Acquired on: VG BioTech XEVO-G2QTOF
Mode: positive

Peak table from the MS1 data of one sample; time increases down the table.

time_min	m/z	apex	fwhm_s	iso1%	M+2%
5.63	249.184	1.0e3	1	-	-
5.63	575.293	6.8e2	2	-	-
5.63	229.181	5.9e2	5	-	-
5.63	592.293	5.6e2	1	-	-
5.63	613.252	5.5e2	2	26	-
5.64	467.234	6.9e2	1	-	-
5.64	158.961	6.5e2	8	-	-
5.64	504.275	5.6e2	1	-	-
5.64	221.189	5.1e2	1	-	-
5.64	594.233	8.7e2	3	-	-
5.64	492.242	8.7e2	3	-	-
5.64	1071.492	6.2e2	2	-	-
5.64	594.242	1.6e3	4	-	-
5.64	285.221	8.2e2	4	-	-
5.64	424.295	7.4e2	1	-	-
5.64	597.235	6.0e2	1	-	-
5.64	269.230	1.0e3	0	-	-
5.65	454.267	1.6e3	2	31	-
5.65	249.186	8.9e2	1	-	-
5.65	719.331	6.9e2	2	-	-
5.65	534.216	6.0e2	1	-	-
5.65	215.179	1.2e3	3	-	-
5.65	273.221	5.9e2	3	-	-
5.65	303.232	6.0e2	2	-	-
5.65	575.283	5.4e2	1	-	-
5.65	471.272	5.3e2	1	-	-
5.65	233.190	1.4e3	3	-	-
5.65	287.236	1.3e3	3	-	-
5.65	1072.514	6.1e2	1	-	-
5.65	406.283	6.7e2	2	-	-
5.66	483.310	1.8e3	3	-	-
5.66	597.249	6.1e2	1	-	-
5.66	722.336	5.4e2	1	-	-
5.66	269.227	1.1e3	3	26	-
5.67	435.253	1.3e3	4	-	-
5.67	1236.585	1.3e3	1	-	-
5.67	721.338	1.2e3	3	-	-
5.67	1073.531	1.2e3	1	-	-
5.67	893.463	5.2e2	1	-	-
5.67	722.353	5.1e2	1	-	-
5.67	421.275	5.1e2	1	35	-
5.67	576.297	1.0e3	3	51	-
5.67	571.186	9.6e2	3	29	-
5.67	471.276	6.3e2	2	-	-
5.67	535.231	6.0e2	0	36	-
5.67	367.120	5.2e2	2	-	-
5.67	127.039	1.6e3	6	-	-
5.67	169.049	8.9e2	3	-	-
5.67	109.028	8.6e2	3	-	-
5.67	407.257	8.4e2	2	-	-
5.67	595.314	7.9e2	2	-	-
5.67	201.164	5.8e2	3	-	-
5.67	535.291	5.8e2	1	-	-
5.67	173.131	6.3e2	1	-	-
5.67	145.049	6.0e2	4	-	-
5.67	243.214	5.2e2	1	-	-
5.67	373.109	5.2e2	2	-	-
5.68	594.312	1.8e3	3	-	-
5.68	409.135	1.3e3	3	-	-
5.68	408.298	1.3e3	3	-	-
5.68	405.288	6.9e2	1	-	-
5.68	1055.504	5.8e2	1	-	-
5.68	187.060	1.8e3	3	12	-
5.68	625.261	8.5e2	2	-	-
5.68	1074.537	7.3e2	1	-	-
5.68	365.143	6.6e2	2	-	-
5.68	553.183	6.2e2	1	-	-
5.68	389.285	6.0e2	3	-	-
5.68	444.319	1.5e3	4	18	-
5.68	261.222	9.6e2	2	-	-
5.68	467.318	8.8e2	2	-	-
5.68	454.267	6.6e2	1	-	-
5.69	534.224	1.7e3	3	-	-
5.69	1103.480	5.6e2	1	-	-
5.69	299.166	8.8e2	1	-	-
5.69	367.125	5.6e2	3	-	-
5.69	893.454	5.3e2	1	-	-
5.69	549.273	5.2e2	2	-	-
5.69	467.250	6.6e2	1	-	-
5.69	595.223	6.4e2	1	-	-
5.69	535.234	7.8e2	4	-	-
5.69	546.300	6.3e2	1	-	-
5.69	549.331	8.2e2	1	-	-
5.69	583.211	6.9e2	1	-	-
5.69	449.228	6.5e2	1	-	-
5.69	1237.556	5.6e2	1	-	-
5.70	583.226	9.6e2	1	-	-
5.70	595.249	8.7e2	1	-	-
5.70	1236.612	7.4e2	1	-	-
5.70	549.315	6.9e2	1	-	-
5.70	571.198	5.8e2	1	-	-
5.70	546.313	5.4e2	3	-	-
5.70	299.164	1.2e3	3	19	-
5.70	671.363	6.6e2	1	-	-
5.70	467.240	1.3e3	2	-	-
5.70	449.233	9.8e2	3	35	-
5.70	1269.657	8.3e2	1	-	-
5.71	520.294	8.4e2	2	-	-
5.71	709.389	7.8e2	1	-	-
5.71	365.146	5.5e2	1	-	-
5.71	1251.632	8.4e2	1	-	-
5.71	785.427	1.8e3	0	-	-
5.71	519.336	1.1e3	3	35	-
5.71	654.333	7.4e2	1	-	-
5.71	317.176	5.1e2	2	-	-
5.71	1087.488	9.6e2	2	50	24
5.71	187.096	9.4e2	4	-	-
5.71	806.342	8.1e2	2	-	-
5.71	1270.665	7.1e2	2	50	-
5.71	1498.744	6.7e2	2	53	-
5.71	551.285	6.7e2	2	44	-
5.71	259.206	6.4e2	1	-	-
5.71	786.417	5.1e2	3	-	-
5.72	1269.643	1.3e3	3	-	-
5.72	1087.506	8.6e2	3	55	-
5.72	237.163	8.0e2	3	-	-
5.72	567.222	6.3e2	1	-	-
5.72	387.270	5.8e2	2	31	-
5.72	827.453	5.5e2	3	-	-
5.72	795.337	5.3e2	3	82	-
5.72	274.227	5.1e2	3	-	-
5.72	451.249	1.5e3	4	22	-
5.72	290.087	8.0e2	3	-	-
5.72	827.429	7.7e2	2	-	-
5.72	826.432	7.6e2	3	-	-
5.72	635.321	6.3e2	3	-	-
5.72	253.195	1.8e3	3	-	-
5.72	653.334	1.7e3	3	43	-
5.72	251.180	1.3e3	2	-	-
5.72	171.101	1.2e3	3	-	-
5.72	1497.742	7.7e2	2	-	-
5.72	796.353	5.9e2	3	30	-
5.72	635.330	5.6e2	3	-	-
5.72	583.217	5.5e2	2	-	-
5.72	281.227	5.2e2	3	-	-
5.72	151.075	5.2e2	2	-	-
5.74	433.236	6.8e2	2	-	-
5.74	281.230	5.3e2	3	-	-
5.74	273.221	1.7e3	3	-	-
5.74	469.257	1.4e3	4	41	-
5.74	1351.613	1.3e3	3	-	-
5.74	828.436	9.7e2	3	46	-
5.75	812.441	1.7e3	3	47	-
5.75	1353.609	5.3e2	2	-	-
5.75	785.417	1.5e3	3	-	-
5.75	303.232	7.9e2	7	-	-
5.75	1333.615	6.2e2	2	-	-
5.75	813.440	6.2e2	3	-	-
5.75	441.249	5.8e2	2	-	-
5.75	251.178	9.6e2	1	-	-
5.75	1352.634	5.3e2	1	67	-
5.75	785.407	9.1e2	2	-	-
5.76	469.264	9.9e2	1	-	-
5.76	1351.631	6.7e2	1	-	-
5.76	158.960	5.7e2	1	-	-
5.77	204.184	5.6e2	2	-	-
5.77	463.269	1.4e3	3	25	-
5.77	792.406	7.6e2	3	-	-
5.77	123.079	8.4e2	1	-	-
5.77	249.062	7.1e2	5	-	-
5.77	576.300	5.3e2	3	-	-
5.77	305.250	5.3e2	1	-	-
5.77	785.302	9.0e2	2	-	-
5.77	231.174	9.3e2	3	-	-
5.78	175.148	1.5e3	3	-	-
5.78	111.020	7.8e2	3	-	-
5.78	768.395	1.6e3	1	-	-
5.78	231.050	1.4e3	6	12	-
5.78	785.292	8.0e2	1	55	-
5.78	485.248	6.7e2	1	-	-
5.78	460.314	6.7e2	4	-	-
5.78	375.219	5.1e2	2	-	-
5.78	590.268	8.9e2	1	-	-
5.78	250.189	7.2e2	3	-	-
5.78	158.962	5.8e2	2	-	-
5.78	519.330	9.2e2	1	-	-
5.78	764.369	5.1e2	2	-	-
5.79	627.278	1.4e3	1	-	-
5.79	253.194	8.1e2	2	-	-
5.79	689.364	7.0e2	1	-	-
5.79	634.380	1.2e3	1	-	-
5.79	443.312	1.2e3	1	-	-
5.79	463.262	9.8e2	2	-	-
5.79	149.132	9.8e2	3	-	-
5.79	768.388	8.7e2	2	35	-
5.79	127.112	7.2e2	3	-	-
5.79	253.215	5.9e2	2	-	-
5.79	551.287	5.5e2	1	-	-
5.79	218.200	5.5e2	3	-	-
5.80	305.248	1.4e3	3	-	-
5.80	201.164	9.2e2	4	-	-
5.80	465.233	7.0e2	1	-	-
5.80	519.335	6.7e2	1	-	-
5.80	431.220	5.3e2	1	-	-
5.80	121.101	5.2e2	2	-	-
5.80	147.116	1.2e3	3	-	-
5.80	421.273	9.2e2	1	-	-
5.80	109.101	8.7e2	2	-	-
5.80	161.132	6.4e2	2	-	-
5.80	143.106	7.1e2	3	-	-
5.80	303.229	5.5e2	2	-	-
5.80	127.110	5.2e2	1	-	-
5.80	133.101	8.3e2	3	-	-
5.80	463.274	6.9e2	1	-	-
5.81	273.221	8.5e2	1	-	-
5.81	1333.604	8.7e2	3	-	-
5.81	171.102	1.4e3	2	-	-
5.81	706.354	1.2e3	2	-	-
5.81	452.258	8.0e2	0	-	-
5.81	269.226	1.6e3	3	-	-
5.81	488.269	6.3e2	1	-	-
5.81	768.378	5.5e2	1	-	-
5.81	405.276	1.4e3	1	-	-
5.81	1352.616	8.3e2	2	-	-
5.81	1035.487	7.3e2	1	-	-
5.81	421.278	6.9e2	2	-	-
5.82	470.254	7.8e2	1	41	-
5.82	534.211	6.1e2	1	-	-
5.82	1352.593	5.4e2	1	-	-
5.82	630.292	5.2e2	2	-	-
5.82	1351.608	1.2e3	2	-	-
5.82	999.457	7.5e2	0	-	-
5.82	1334.612	5.4e2	2	42	-
5.82	424.296	7.5e2	1	-	-
5.83	1133.461	1.4e3	1	-	-
5.83	1091.508	1.7e3	1	-	-
5.83	1172.500	8.6e2	0	-	-
5.83	151.074	5.8e2	1	-	-
5.83	434.240	1.6e3	4	24	-
5.83	1097.423	1.5e3	2	-	-
5.83	365.140	5.8e2	1	-	-
5.84	612.281	8.4e2	2	-	-
5.84	955.516	6.7e2	4	-	-
5.84	1036.480	1.8e3	5	-	-
5.84	1018.471	1.6e3	2	30	-
5.84	488.270	1.2e3	1	-	-
5.84	1135.448	9.5e2	1	-	-
5.84	1115.430	1.7e3	4	-	-
5.84	1097.409	1.4e3	2	77	-
5.84	707.366	1.1e3	1	-	-
5.84	287.240	7.3e2	1	-	-
5.84	736.299	5.7e2	1	-	-
5.84	514.202	5.8e2	4	-	-
5.84	397.222	5.7e2	2	-	-
5.85	1055.490	1.2e3	5	36	-
5.85	1134.430	1.7e3	1	54	-
5.85	416.230	1.1e3	3	-	-
5.85	999.448	1.0e3	2	-	-
5.85	124.083	6.4e2	2	-	-
5.85	488.274	1.6e3	4	-	-
5.85	999.466	9.0e2	2	-	-
5.85	1097.437	8.6e2	1	-	-
5.85	1134.447	1.8e3	4	-	-
5.85	534.213	5.7e2	1	-	-
5.85	513.196	1.6e3	3	-	-
5.85	1351.608	7.6e2	3	-	-
5.86	1092.501	6.6e2	1	-	-
5.86	1074.507	6.5e2	3	-	-
5.86	1000.472	5.8e2	1	-	-
5.86	1116.437	8.5e2	4	-	-
5.86	1055.510	9.5e2	1	-	-
5.86	1098.432	8.5e2	2	-	-
5.86	126.099	7.9e2	6	-	-
5.86	1173.448	5.2e2	1	-	-
5.86	973.532	6.7e2	2	-	-
5.86	1169.970	5.4e2	3	-	-
5.86	570.233	1.1e3	1	-	-
5.86	1099.417	5.5e2	3	-	-
5.87	1154.436	5.1e2	2	-	-
5.87	630.299	7.3e2	2	-	-
5.87	171.091	7.2e2	3	-	-
5.87	1097.427	1.1e3	1	-	-
5.87	265.158	9.8e2	2	-	-
5.87	1055.471	8.8e2	1	48	22
5.87	1092.520	5.8e2	1	-	-
5.87	570.225	1.2e3	1	-	-
5.87	937.510	7.3e2	4	-	-
5.87	735.305	1.1e3	3	41	-
5.87	1173.472	9.4e2	4	-	-
5.87	467.314	6.7e2	1	-	-
5.88	301.180	1.4e3	7	28	-
5.88	405.279	5.7e2	4	-	-
5.88	574.284	5.7e2	3	-	-
5.88	1152.438	1.6e3	1	-	-
5.88	1037.478	8.7e2	2	-	-
5.88	416.228	6.5e2	1	-	-
5.88	450.237	5.9e2	1	-	-
5.88	471.269	5.6e2	3	-	-
5.88	1154.456	5.6e2	2	-	-
5.88	423.285	1.1e3	1	-	-
5.88	151.075	7.3e2	5	-	-
5.88	1152.479	1.2e3	1	-	-
5.88	973.518	7.1e2	1	-	-
5.88	1134.472	6.9e2	1	-	-
5.88	450.230	6.1e2	1	-	-
5.89	1073.526	1.1e3	1	-	-
5.89	574.291	5.3e2	1	-	-
5.89	107.085	8.8e2	6	-	-
5.89	382.140	8.5e2	1	-	-
5.89	1037.470	5.2e2	1	-	-
5.89	533.207	1.0e3	1	-	-
5.89	265.159	1.0e3	4	-	-
5.89	513.197	7.7e2	1	-	-
5.89	602.264	1.1e3	7	-	-
5.89	431.225	5.2e2	2	-	-
5.90	488.269	1.2e3	1	-	-
5.90	467.239	5.4e2	2	-	-
5.90	301.178	9.0e2	1	-	-
5.90	382.137	7.8e2	2	-	-
5.90	1092.500	5.1e2	2	33	-
5.90	407.293	5.1e2	2	-	-
5.90	705.349	6.1e2	2	-	-
5.90	532.329	5.3e2	2	-	-
5.91	217.195	1.0e3	4	-	-
5.91	1091.531	1.2e3	1	-	-
5.92	570.233	6.1e2	2	-	-
5.92	1092.527	5.1e2	2	-	-
5.92	535.290	1.3e3	3	-	-
5.92	201.164	6.8e2	2	-	-
5.92	1072.524	6.2e2	2	-	-
5.92	533.215	5.1e2	1	-	-
5.92	550.213	8.7e2	2	-	-
5.92	1072.494	1.6e3	1	-	-
5.92	1151.472	9.2e2	1	-	-
5.92	175.149	5.8e2	1	-	-
5.93	763.355	1.2e3	3	50	18
5.93	303.232	5.7e2	1	-	-
5.94	1089.534	8.1e2	1	-	-
5.95	203.180	6.9e2	4	-	-
5.95	301.217	1.0e3	3	28	18
5.96	600.287	5.7e2	1	-	-
5.96	600.298	7.5e2	1	45	-
5.97	177.054	6.5e2	3	-	-
5.97	203.180	5.6e2	2	-	-
5.97	549.271	5.1e2	1	-	-
5.98	531.211	8.1e2	1	-	-
5.98	574.281	5.3e2	2	-	-
5.98	201.163	7.0e2	3	-	-
5.98	439.284	1.2e3	3	-	-
5.98	217.196	1.2e3	3	-	-
5.98	217.193	1.2e3	1	-	-
5.99	231.049	5.4e2	3	-	-
5.99	405.277	6.3e2	2	-	-
6.00	177.054	6.5e2	3	-	-
6.00	567.215	1.7e3	0	-	-
6.00	423.289	1.3e3	2	-	-
6.00	535.289	8.5e2	3	-	-
6.00	459.313	7.3e2	3	-	-
6.00	707.362	7.2e2	3	-	-
6.01	541.219	5.2e2	1	-	-
6.01	287.237	1.3e3	1	23	-
6.01	709.378	8.7e2	2	35	-
6.01	1006.541	7.8e2	1	-	-
6.01	549.328	7.3e2	2	-	-
6.01	541.211	5.9e2	1	-	-
6.02	546.305	7.9e2	1	-	-
6.02	487.262	7.8e2	1	-	-
6.02	407.296	5.2e2	2	-	-
6.02	520.290	1.5e3	4	-	-
6.02	442.299	7.7e2	1	-	-
6.02	535.299	6.1e2	1	-	-
6.02	170.089	1.0e3	3	-	-
6.03	300.168	6.5e2	3	-	-
6.03	449.232	1.5e3	3	-	-
6.03	541.232	5.7e2	1	-	-
6.03	535.288	5.3e2	2	-	-
6.04	541.221	9.6e2	2	-	-
6.04	467.242	9.2e2	3	-	-
6.04	541.215	9.8e2	2	-	-
6.04	549.320	6.2e2	2	-	-
6.04	201.166	7.2e2	1	-	-
6.04	487.271	5.2e2	1	-	-
6.05	520.286	1.2e3	1	-	-
6.05	546.308	6.9e2	0	-	-
6.05	467.247	6.3e2	1	-	-
6.05	151.111	5.8e2	3	-	-
6.05	211.133	1.1e3	3	17	-
6.05	201.162	8.7e2	2	-	-
6.05	193.121	6.6e2	3	-	-
6.05	193.123	5.2e2	1	-	-
6.06	749.386	5.1e2	1	-	-
6.06	1005.536	1.3e3	1	-	-
6.06	112.018	6.0e2	3	-	-
6.06	467.231	5.6e2	1	-	-
6.06	546.304	6.3e2	1	33	-
6.07	201.166	8.7e2	2	-	-
6.07	1005.495	5.2e2	1	-	-
6.07	558.285	5.4e2	2	-	-
6.07	303.226	5.2e2	1	-	-
6.07	533.216	6.3e2	1	-	-
6.08	301.215	1.5e3	5	-	-
6.08	535.242	5.6e2	1	-	-
6.08	201.163	7.0e2	1	21	-
6.08	535.229	5.6e2	0	47	-
6.09	548.321	5.7e2	1	-	-
6.10	453.258	6.5e2	2	-	-
6.10	535.231	7.2e2	2	-	-
6.10	453.262	7.7e2	1	36	-
6.11	231.050	5.5e2	1	-	-
6.11	535.296	5.3e2	0	33	-
